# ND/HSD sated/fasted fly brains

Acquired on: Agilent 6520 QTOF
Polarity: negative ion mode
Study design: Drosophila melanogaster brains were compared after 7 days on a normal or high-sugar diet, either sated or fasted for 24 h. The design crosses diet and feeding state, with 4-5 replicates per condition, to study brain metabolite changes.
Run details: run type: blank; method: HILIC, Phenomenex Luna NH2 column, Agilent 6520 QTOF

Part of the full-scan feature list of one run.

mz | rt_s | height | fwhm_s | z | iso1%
613.785 | 1292 | 6.0e2 | 31 | - | -
176.981 | 1292 | 5.7e2 | 7 | - | -
353.858 | 1293 | 9.1e2 | 34 | - | -
276.934 | 1293 | 6.8e2 | 12 | - | -
366.893 | 1293 | 5.2e2 | 7 | - | -
212.913 | 1294 | 8.7e2 | 21 | - | -
217.002 | 1294 | 6.5e2 | 12 | - | -
371.869 | 1295 | 8.4e2 | 39 | - | -
622.818 | 1295 | 6.2e2 | 33 | - | -
478.838 | 1297 | 6.4e2 | 11 | - | -
450.944 | 1298 | 8.7e2 | 5 | - | -
291.085 | 1298 | 7.4e2 | 29 | - | -
293.996 | 1300 | 7.4e2 | 12 | - | -
764.051 | 1300 | 6.6e2 | 8 | - | -
390.870 | 1300 | 5.7e2 | 30 | - | -
129.020 | 1301 | 8.9e2 | 15 | - | -
176.045 | 1301 | 8.4e2 | 30 | - | -
147.029 | 1301 | 7.0e2 | 7 | - | -
374.858 | 1301 | 6.9e2 | 11 | - | -
198.954 | 1302 | 7.8e2 | 47 | - | -
330.907 | 1302 | 7.2e2 | 4 | - | -
501.835 | 1302 | 7.1e2 | 15 | - | -
528.924 | 1302 | 5.6e2 | 10 | - | -
371.972 | 1303 | 1.2e3 | 15 | - | -
968.009 | 1303 | 5.5e2 | 7 | - | -
638.783 | 1304 | 1.1e3 | 74 | - | -
111.009 | 1304 | 8.2e2 | 13 | - | -
658.791 | 1304 | 5.3e2 | 27 | - | -
301.014 | 1305 | 9.3e2 | 14 | - | -
150.942 | 1305 | 6.0e2 | 5 | - | -
354.860 | 1305 | 5.7e2 | 9 | - | -
432.828 | 1305 | 5.1e2 | 5 | - | -
226.942 | 1306 | 1.1e3 | 10 | - | -
456.965 | 1306 | 8.0e2 | 14 | - | -
759.766 | 1306 | 5.6e2 | 18 | - | -
380.903 | 1307 | 9.6e2 | 20 | - | -
304.918 | 1307 | 7.6e2 | 8 | - | -
444.914 | 1308 | 9.6e2 | 12 | - | -
379.909 | 1308 | 6.4e2 | 16 | - | -
288.953 | 1309 | 9.0e2 | 8 | - | -
